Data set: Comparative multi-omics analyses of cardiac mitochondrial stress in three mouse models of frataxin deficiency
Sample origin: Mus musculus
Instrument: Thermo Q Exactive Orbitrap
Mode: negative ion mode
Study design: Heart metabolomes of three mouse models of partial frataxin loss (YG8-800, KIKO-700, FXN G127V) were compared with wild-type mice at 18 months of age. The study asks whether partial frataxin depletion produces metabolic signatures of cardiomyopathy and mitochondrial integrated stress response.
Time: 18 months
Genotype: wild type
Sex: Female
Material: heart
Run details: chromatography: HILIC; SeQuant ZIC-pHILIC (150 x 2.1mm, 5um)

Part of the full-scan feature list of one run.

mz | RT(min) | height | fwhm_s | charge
207.024 | 13.64 | 1.6e4 | 8 | -
422.026 | 13.66 | 4.8e4 | 11 | -
263.976 | 13.66 | 2.7e4 | 24 | -
181.050 | 13.66 | 2.6e4 | 255 | -
117.075 | 13.66 | 2.0e4 | 25 | -
485.097 | 13.66 | 1.9e4 | 11 | -
185.057 | 13.66 | 1.6e4 | 10 | -
415.036 | 13.68 | 7.1e4 | 11 | -
172.954 | 13.68 | 2.0e4 | 8 | -
234.098 | 13.68 | 2.0e4 | 5 | -
431.097 | 13.68 | 1.7e4 | 9 | -
152.986 | 13.72 | 1.4e5 | 18 | -
261.073 | 13.72 | 4.2e4 | 11 | -
192.990 | 13.72 | 2.3e4 | 18 | -
119.030 | 13.72 | 1.6e4 | 42 | -
157.011 | 13.72 | 1.6e4 | 5 | -
152.046 | 13.75 | 5.3e4 | 327 | -
169.050 | 13.75 | 4.1e4 | 289 | -
121.041 | 13.75 | 3.1e4 | 14 | -
203.023 | 13.75 | 2.3e4 | 61 | -
128.010 | 13.75 | 2.2e4 | 37 | -
175.036 | 13.75 | 1.8e4 | 8 | -
255.075 | 13.75 | 1.6e4 | 14 | -
132.900 | 13.75 | 1.6e4 | 11 | -
243.062 | 13.77 | 3.1e4 | 33 | -
272.000 | 13.77 | 2.8e4 | 10 | -
100.012 | 13.77 | 2.1e4 | 14 | -
112.990 | 13.77 | 2.0e4 | 8 | -
211.097 | 13.77 | 2.0e4 | 41 | -
138.039 | 13.77 | 1.9e4 | 22 | -
90.019 | 13.77 | 1.7e4 | 15 | -
286.033 | 13.79 | 3.1e4 | 25 | -
72.009 | 13.79 | 2.4e4 | 254 | -
185.045 | 13.79 | 2.1e4 | 69 | -
231.087 | 13.79 | 1.9e4 | 56 | -
203.046 | 13.79 | 1.7e4 | 8 | -
282.029 | 13.81 | 9.2e4 | 14 | -
829.079 | 13.81 | 4.0e4 | 20 | -
131.054 | 13.81 | 2.4e4 | 232 | -
171.030 | 13.81 | 2.3e4 | 78 | -
145.041 | 13.81 | 2.2e4 | 28 | -
174.019 | 13.81 | 2.1e4 | 38 | -
140.072 | 13.81 | 1.6e4 | 11 | -
731.103 | 13.83 | 1.1e5 | 15 | 1
649.092 | 13.83 | 3.0e4 | 11 | -
125.900 | 13.83 | 2.6e4 | 28 | -
247.166 | 13.83 | 2.6e4 | 15 | -
117.023 | 13.83 | 1.9e4 | 8 | -
177.055 | 13.83 | 1.9e4 | 52 | -
234.158 | 13.83 | 1.8e4 | 19 | -
155.010 | 13.85 | 2.4e4 | 68 | -
484.027 | 13.85 | 2.1e4 | 8 | -
733.079 | 13.85 | 2.0e4 | 14 | -
152.002 | 13.87 | 5.7e4 | 16 | -
229.046 | 13.87 | 2.4e4 | 8 | -
231.006 | 13.87 | 2.1e4 | 38 | -
191.046 | 13.87 | 1.6e4 | 11 | -
130.042 | 13.89 | 5.5e4 | 24 | -
247.057 | 13.89 | 4.5e4 | 11 | -
219.051 | 13.89 | 3.2e4 | 20 | -
807.097 | 13.89 | 2.3e4 | 11 | -
191.010 | 13.89 | 2.1e4 | 45 | -
162.982 | 13.89 | 1.9e4 | 38 | -
205.025 | 13.89 | 1.8e4 | 34 | -
120.045 | 13.89 | 1.8e4 | 31 | -
117.023 | 13.91 | 2.1e4 | 14 | -
114.990 | 13.91 | 2.0e4 | 9 | -
195.041 | 13.91 | 1.9e4 | 13 | -
163.061 | 13.91 | 1.8e4 | 13 | -
195.077 | 13.91 | 1.8e4 | 14 | -
236.988 | 13.91 | 1.6e4 | 6 | -
753.084 | 13.93 | 4.1e4 | 18 | -
655.108 | 13.93 | 3.7e4 | 18 | -
121.040 | 13.93 | 3.1e4 | 5 | -
635.101 | 13.93 | 2.6e4 | 10 | -
239.060 | 13.93 | 2.1e4 | 28 | -
89.046 | 13.93 | 2.1e4 | 30 | -
190.036 | 13.96 | 6.7e4 | 13 | -
168.005 | 13.96 | 1.7e4 | 6 | -
403.555 | 13.98 | 3.7e4 | 18 | 2
165.040 | 14.00 | 9.4e4 | 32 | -
554.123 | 14.00 | 3.3e4 | 14 | -
114.030 | 14.00 | 3.2e4 | 45 | -
96.987 | 14.00 | 2.5e4 | 256 | -
177.048 | 14.00 | 2.4e4 | 13 | -
112.990 | 14.00 | 2.2e4 | 11 | -
181.014 | 14.00 | 2.1e4 | 32 | -
602.090 | 14.02 | 2.5e4 | 12 | -
300.541 | 14.02 | 2.4e4 | 9 | -
121.040 | 14.04 | 2.9e4 | 8 | -
412.870 | 14.04 | 2.0e4 | 9 | -
114.936 | 14.06 | 1.1e5 | 8 | -
118.998 | 14.06 | 6.7e4 | 19 | -
177.048 | 14.06 | 2.7e4 | 14 | -
282.963 | 14.06 | 2.1e4 | 12 | -
234.098 | 14.06 | 1.7e4 | 18 | -
284.910 | 14.08 | 2.9e4 | 17 | -
180.017 | 14.08 | 2.2e4 | 26 | -
149.009 | 14.08 | 2.0e4 | 14 | -
412.882 | 14.08 | 2.0e4 | 21 | -
393.008 | 14.08 | 2.0e4 | 12 | -
625.946 | 14.08 | 1.8e4 | 17 | -
187.015 | 14.08 | 1.7e4 | 33 | -
236.023 | 14.11 | 6.8e4 | 14 | -
303.083 | 14.11 | 4.2e4 | 13 | -
154.975 | 14.11 | 4.1e4 | 19 | -
336.887 | 14.11 | 3.9e4 | 28 | -
313.004 | 14.13 | 4.5e4 | 27 | -
119.024 | 14.13 | 2.4e4 | 28 | -
171.041 | 14.13 | 2.0e4 | 28 | -
197.895 | 14.15 | 2.8e4 | 55 | -
223.020 | 14.15 | 2.5e4 | 37 | -
275.088 | 14.15 | 2.3e4 | 12 | -
140.072 | 14.15 | 1.9e4 | 28 | -
128.030 | 14.15 | 1.6e4 | 23 | -
588.074 | 14.17 | 5.9e4 | 15 | -
254.913 | 14.17 | 3.2e4 | 23 | -
177.034 | 14.17 | 2.4e4 | 6 | -
178.884 | 14.17 | 2.2e4 | 32 | -
687.050 | 14.19 | 7.7e4 | 17 | -
121.041 | 14.19 | 2.7e4 | 12 | -
763.044 | 14.19 | 2.4e4 | 13 | -
112.989 | 14.19 | 2.1e4 | 6 | -
274.872 | 14.21 | 4.8e4 | 31 | -
807.008 | 14.21 | 1.8e4 | 10 | -
661.127 | 14.21 | 1.8e4 | 8 | -
136.007 | 14.24 | 1.0e5 | 15 | -
189.124 | 14.24 | 5.8e4 | 19 | -
154.928 | 14.24 | 4.2e4 | 30 | -
333.029 | 14.24 | 4.2e4 | 14 | -
330.060 | 14.24 | 2.7e4 | 9 | -
327.114 | 14.24 | 1.9e4 | 18 | -
284.267 | 14.24 | 1.6e4 | 13 | -
306.076 | 14.26 | 8.2e4 | 37 | -
239.962 | 14.26 | 3.6e4 | 14 | -
217.980 | 14.28 | 1.3e5 | 15 | -
387.045 | 14.28 | 1.3e5 | 13 | -
261.073 | 14.28 | 6.7e4 | 14 | -
112.987 | 14.28 | 6.0e4 | 13 | -
154.018 | 14.28 | 3.4e4 | 15 | -
298.931 | 14.28 | 3.4e4 | 30 | -
291.072 | 14.28 | 2.5e4 | 8 | -
785.025 | 14.28 | 2.0e4 | 13 | -
688.053 | 14.28 | 1.8e4 | 13 | -
177.048 | 14.30 | 2.2e4 | 15 | -
214.981 | 14.30 | 1.9e4 | 14 | -
207.066 | 14.30 | 1.7e4 | 13 | -
195.906 | 14.32 | 4.4e4 | 34 | -
395.087 | 14.32 | 3.7e4 | 18 | -
254.959 | 14.32 | 3.6e4 | 78 | -
311.049 | 14.32 | 3.4e4 | 13 | -
185.057 | 14.32 | 2.0e4 | 13 | -
181.947 | 14.32 | 1.7e4 | 19 | -
579.142 | 14.32 | 1.6e4 | 5 | -
138.039 | 14.32 | 1.6e4 | 13 | -
247.057 | 14.34 | 1.4e5 | 13 | -
388.993 | 14.34 | 9.8e4 | 14 | 1
121.040 | 14.34 | 3.4e4 | 9 | -
272.883 | 14.34 | 3.3e4 | 27 | -
213.067 | 14.34 | 2.6e4 | 256 | -
114.936 | 14.36 | 9.9e4 | 27 | -
130.042 | 14.36 | 5.7e4 | 31 | -
168.981 | 14.36 | 5.5e4 | 26 | -
98.966 | 14.39 | 4.1e4 | 54 | -
210.972 | 14.41 | 5.2e4 | 17 | -
536.585 | 14.41 | 3.9e4 | 19 | -
457.050 | 14.41 | 3.8e4 | 6 | -
229.046 | 14.41 | 3.4e4 | 12 | -
187.134 | 14.41 | 2.1e4 | 13 | -
117.023 | 14.41 | 2.0e4 | 19 | -
208.947 | 14.41 | 1.9e4 | 9 | -
186.965 | 14.43 | 4.6e4 | 14 | -
546.075 | 14.43 | 4.3e4 | 15 | -
132.995 | 14.43 | 3.6e4 | 13 | -
288.950 | 14.43 | 3.1e4 | 14 | -
177.048 | 14.43 | 2.5e4 | 8 | -
354.061 | 14.45 | 3.5e4 | 28 | -
744.083 | 14.47 | 8.3e4 | 19 | 1
304.982 | 14.47 | 4.5e4 | 10 | -
208.937 | 14.47 | 3.2e4 | 9 | -
119.025 | 14.47 | 2.9e4 | 43 | -
254.904 | 14.47 | 2.5e4 | 17 | -
377.005 | 14.47 | 1.7e4 | 14 | -
166.975 | 14.49 | 1.2e5 | 15 | -
266.900 | 14.49 | 5.4e4 | 13 | -
125.061 | 14.49 | 1.9e4 | 17 | -
182.509 | 14.51 | 5.7e4 | 15 | -
282.953 | 14.51 | 5.0e4 | 15 | -
177.048 | 14.51 | 2.6e4 | 17 | -
463.993 | 14.51 | 2.6e4 | 9 | -
145.041 | 14.51 | 2.5e4 | 198 | -
128.010 | 14.51 | 2.2e4 | 34 | -
89.045 | 14.51 | 1.9e4 | 23 | -
239.060 | 14.51 | 1.7e4 | 41 | -
157.025 | 14.51 | 1.7e4 | 61 | -
180.017 | 14.51 | 1.6e4 | 6 | -
176.917 | 14.54 | 4.6e4 | 12 | -
97.959 | 14.54 | 2.8e4 | 13 | -
98.956 | 14.56 | 1.8e5 | 17 | -
195.927 | 14.56 | 7.3e4 | 13 | -
176.926 | 14.56 | 3.6e4 | 13 | -
336.858 | 14.56 | 3.5e4 | 12 | -
314.877 | 14.56 | 2.6e4 | 9 | -
314.886 | 14.56 | 2.4e4 | 14 | -
114.990 | 14.56 | 1.9e4 | 41 | -
174.937 | 14.58 | 1.3e5 | 19 | -
336.868 | 14.58 | 4.3e4 | 17 | -
121.041 | 14.58 | 3.2e4 | 14 | -
166.018 | 14.58 | 3.0e4 | 53 | -
205.025 | 14.58 | 1.8e4 | 14 | -
259.839 | 14.60 | 5.9e4 | 10 | -
270.102 | 14.60 | 5.0e4 | 288 | -
197.885 | 14.60 | 4.8e4 | 14 | -
288.987 | 14.60 | 4.7e4 | 17 | -
178.963 | 14.60 | 4.5e4 | 18 | -
455.963 | 14.60 | 3.9e4 | 12 | -
218.905 | 14.60 | 3.8e4 | 14 | -
118.942 | 14.60 | 3.8e4 | 19 | -
187.025 | 14.60 | 3.0e4 | 19 | -
117.075 | 14.60 | 2.0e4 | 216 | -
149.988 | 14.60 | 2.0e4 | 80 | -
187.061 | 14.60 | 1.7e4 | 24 | -
131.082 | 14.62 | 1.2e5 | 21 | -
302.966 | 14.62 | 6.9e4 | 14 | -
433.982 | 14.62 | 6.5e4 | 13 | -
167.504 | 14.62 | 5.3e4 | 17 | -
232.009 | 14.62 | 3.6e4 | 21 | -
218.944 | 14.62 | 2.9e4 | 14 | -
239.140 | 14.62 | 1.7e4 | 26 | -
216.918 | 14.64 | 1.5e5 | 21 | -
604.069 | 14.64 | 6.9e4 | 13 | -
390.525 | 14.64 | 5.1e4 | 15 | -
357.998 | 14.64 | 4.0e4 | 23 | -
200.945 | 14.64 | 3.7e4 | 18 | -
130.061 | 14.64 | 3.1e4 | 128 | -
238.891 | 14.64 | 2.4e4 | 9 | -
128.030 | 14.64 | 1.6e4 | 17 | -
314.896 | 14.66 | 4.4e4 | 23 | -
336.878 | 14.66 | 2.8e4 | 21 | -
121.040 | 14.66 | 2.7e4 | 6 | -
254.949 | 14.66 | 2.6e4 | 14 | -
268.974 | 14.66 | 2.2e4 | 14 | -
234.158 | 14.66 | 1.7e4 | 23 | -
442.017 | 14.69 | 7.8e4 | 22 | -
238.901 | 14.69 | 3.1e4 | 21 | -
270.925 | 14.69 | 2.5e4 | 17 | -
298.023 | 14.69 | 1.8e4 | 12 | -
193.050 | 14.73 | 1.8e4 | 12 | -
197.082 | 14.73 | 1.8e4 | 12 | -
230.997 | 14.75 | 5.3e4 | 16 | -
272.883 | 14.75 | 3.4e4 | 10 | -
205.025 | 14.75 | 1.7e4 | 13 | -
89.021 | 14.77 | 3.2e4 | 9 | -
114.030 | 14.77 | 2.4e4 | 6 | -
128.072 | 14.77 | 1.7e4 | 12 | -
189.040 | 14.77 | 1.6e4 | 6 | -
159.114 | 14.79 | 1.4e5 | 21 | -
216.928 | 14.79 | 9.7e4 | 84 | -
298.931 | 14.79 | 2.2e4 | 53 | -
169.098 | 14.79 | 1.7e4 | 16 | -
336.887 | 14.82 | 2.4e4 | 13 | -
181.947 | 14.82 | 1.7e4 | 10 | -
112.988 | 14.84 | 6.0e4 | 9 | -
314.905 | 14.84 | 3.9e4 | 18 | -
177.048 | 14.84 | 2.7e4 | 23 | -
114.990 | 14.84 | 1.8e4 | 13 | -
117.023 | 14.84 | 1.6e4 | 6 | -
191.009 | 14.86 | 6.5e4 | 15 | -
177.034 | 14.86 | 2.3e4 | 16 | -
160.069 | 14.86 | 1.7e4 | 46 | -
114.936 | 14.88 | 9.6e4 | 26 | -
388.008 | 14.88 | 2.3e4 | 12 | -
135.031 | 14.90 | 6.1e4 | 42 | -
163.051 | 14.90 | 3.0e4 | 295 | -
114.002 | 14.92 | 2.4e4 | 287 | -
187.015 | 14.92 | 1.9e4 | 88 | -
138.039 | 14.92 | 1.9e4 | 158 | -
173.056 | 14.92 | 1.7e4 | 22 | -
130.042 | 14.94 | 5.5e4 | 15 | -
138.056 | 14.94 | 4.9e4 | 381 | -
191.091 | 14.94 | 2.9e4 | 5 | -
218.006 | 14.94 | 2.8e4 | 261 | -
119.024 | 14.94 | 2.5e4 | 67 | -
197.045 | 14.94 | 2.5e4 | 239 | -
222.077 | 14.94 | 2.3e4 | 239 | -
163.061 | 14.94 | 2.1e4 | 35 | -
186.041 | 14.94 | 2.0e4 | 223 | -
201.025 | 14.97 | 1.4e5 | 279 | -
174.992 | 14.97 | 6.4e4 | 248 | -
190.949 | 14.97 | 3.6e4 | 32 | -
121.041 | 14.97 | 3.5e4 | 39 | -
195.077 | 14.97 | 1.7e4 | 13 | -
112.989 | 14.99 | 4.1e4 | 21 | -
185.045 | 14.99 | 2.8e4 | 172 | -
198.077 | 14.99 | 2.2e4 | 231 | -
171.041 | 14.99 | 1.8e4 | 52 | -
187.061 | 14.99 | 1.7e4 | 59 | -
251.113 | 14.99 | 1.6e4 | 17 | -
85.029 | 15.01 | 1.2e5 | 27 | -
217.016 | 15.01 | 7.5e4 | 24 | -
150.001 | 15.01 | 3.7e4 | 9 | -
405.028 | 15.01 | 3.7e4 | 13 | -
372.970 | 15.01 | 3.5e4 | 23 | -
187.134 | 15.01 | 1.9e4 | 40 | -
213.002 | 15.03 | 6.8e4 | 21 | -
290.945 | 15.03 | 4.1e4 | 31 | -
288.988 | 15.03 | 4.0e4 | 17 | -
114.030 | 15.03 | 3.2e4 | 8 | -
176.046 | 15.03 | 2.4e4 | 166 | -
190.026 | 15.03 | 2.4e4 | 249 | -
174.019 | 15.03 | 1.9e4 | 50 | -
310.978 | 15.05 | 9.8e4 | 21 | -
273.010 | 15.05 | 8.2e4 | 19 | -
148.040 | 15.05 | 4.7e4 | 288 | -
184.954 | 15.05 | 4.4e4 | 30 | -
312.955 | 15.05 | 4.4e4 | 18 | -
191.031 | 15.05 | 4.3e4 | 23 | -
168.999 | 15.05 | 2.4e4 | 14 | -
191.005 | 15.05 | 2.1e4 | 21 | -
207.066 | 15.05 | 2.0e4 | 177 | -
277.011 | 15.05 | 1.9e4 | 27 | -
342.143 | 15.05 | 1.8e4 | 10 | -
191.012 | 15.07 | 1.1e5 | 18 | -
293.997 | 15.07 | 6.5e4 | 27 | -
112.012 | 15.07 | 5.5e4 | 36 | -
290.172 | 15.07 | 3.4e4 | 24 | -
130.014 | 15.07 | 2.3e4 | 176 | -
231.087 | 15.07 | 2.0e4 | 22 | -
216.019 | 15.07 | 1.9e4 | 18 | -
191.046 | 15.07 | 1.9e4 | 45 | -
276.109 | 15.07 | 1.8e4 | 36 | -
120.045 | 15.07 | 1.8e4 | 61 | -
191.012 | 15.09 | 9.1e4 | 17 | -
304.187 | 15.09 | 9.0e4 | 22 | -
149.061 | 15.09 | 7.6e4 | 414 | -
232.988 | 15.09 | 4.6e4 | 19 | -
332.960 | 15.09 | 4.2e4 | 19 | -
183.102 | 15.09 | 2.6e4 | 245 | -
273.022 | 15.09 | 2.5e4 | 15 | -
177.048 | 15.09 | 2.5e4 | 21 | -
177.055 | 15.09 | 2.4e4 | 171 | -
327.114 | 15.09 | 1.9e4 | 24 | -
230.151 | 15.12 | 5.0e4 | 24 | -
304.061 | 15.12 | 3.1e4 | 15 | -
408.955 | 15.12 | 2.4e4 | 14 | -
183.041 | 15.12 | 2.2e4 | 24 | -
244.985 | 15.12 | 2.0e4 | 119 | -
193.050 | 15.12 | 1.8e4 | 35 | -
154.998 | 15.12 | 1.6e4 | 10 | -
310.965 | 15.14 | 3.6e4 | 19 | -
111.045 | 15.14 | 3.0e4 | 290 | -
112.981 | 15.14 | 2.4e4 | 161 | -
211.097 | 15.14 | 1.8e4 | 76 | -
89.046 | 15.14 | 1.7e4 | 49 | -
128.030 | 15.14 | 1.7e4 | 8 | -
199.061 | 15.14 | 1.6e4 | 23 | -
269.248 | 15.14 | 1.6e4 | 17 | -
132.057 | 15.14 | 1.6e4 | 48 | -
117.056 | 15.16 | 1.0e5 | 284 | -
295.004 | 15.16 | 2.2e4 | 19 | -
130.042 | 15.18 | 4.7e4 | 13 | -
175.024 | 15.18 | 4.5e4 | 21 | -
203.023 | 15.18 | 2.3e4 | 175 | -
186.077 | 15.18 | 1.7e4 | 13 | -
169.098 | 15.18 | 1.6e4 | 8 | -
338.988 | 15.20 | 8.8e4 | 64 | -
132.982 | 15.20 | 2.4e4 | 167 | -
202.026 | 15.20 | 2.1e4 | 79 | -
157.025 | 15.20 | 2.0e4 | 43 | -
112.989 | 15.22 | 4.7e4 | 17 | -
117.023 | 15.24 | 2.0e4 | 13 | -
143.054 | 15.24 | 2.0e4 | 27 | -
130.042 | 15.27 | 5.1e4 | 18 | -
114.030 | 15.27 | 3.0e4 | 36 | -
166.018 | 15.27 | 1.6e4 | 12 | -
422.087 | 15.29 | 7.5e4 | 14 | -
191.091 | 15.29 | 1.8e4 | 6 | -
134.025 | 15.31 | 6.7e4 | 253 | -
209.057 | 15.31 | 1.7e4 | 41 | -
193.061 | 15.31 | 1.7e4 | 48 | -
560.044 | 15.33 | 3.3e4 | 14 | -
582.026 | 15.33 | 2.9e4 | 14 | -
125.061 | 15.33 | 2.0e4 | 161 | -
206.046 | 15.33 | 1.8e4 | 61 | -
234.098 | 15.33 | 1.7e4 | 18 | -
128.040 | 15.33 | 1.6e4 | 17 | -
484.048 | 15.35 | 1.1e5 | 17 | 1
125.900 | 15.37 | 2.6e4 | 97 | -
485.198 | 15.37 | 2.0e4 | 16 | -
231.087 | 15.39 | 1.9e4 | 14 | -
150.001 | 15.42 | 3.8e4 | 21 | -
119.039 | 15.42 | 1.7e4 | 37 | -
119.025 | 15.44 | 3.0e4 | 36 | -
177.048 | 15.44 | 2.8e4 | 12 | -
282.957 | 15.46 | 1.9e4 | 34 | -
135.031 | 15.48 | 4.8e4 | 14 | -
171.030 | 15.48 | 2.5e4 | 175 | -
299.006 | 15.48 | 2.5e4 | 54 | -
312.903 | 15.48 | 2.0e4 | 16 | -
180.041 | 15.50 | 1.8e4 | 18 | -
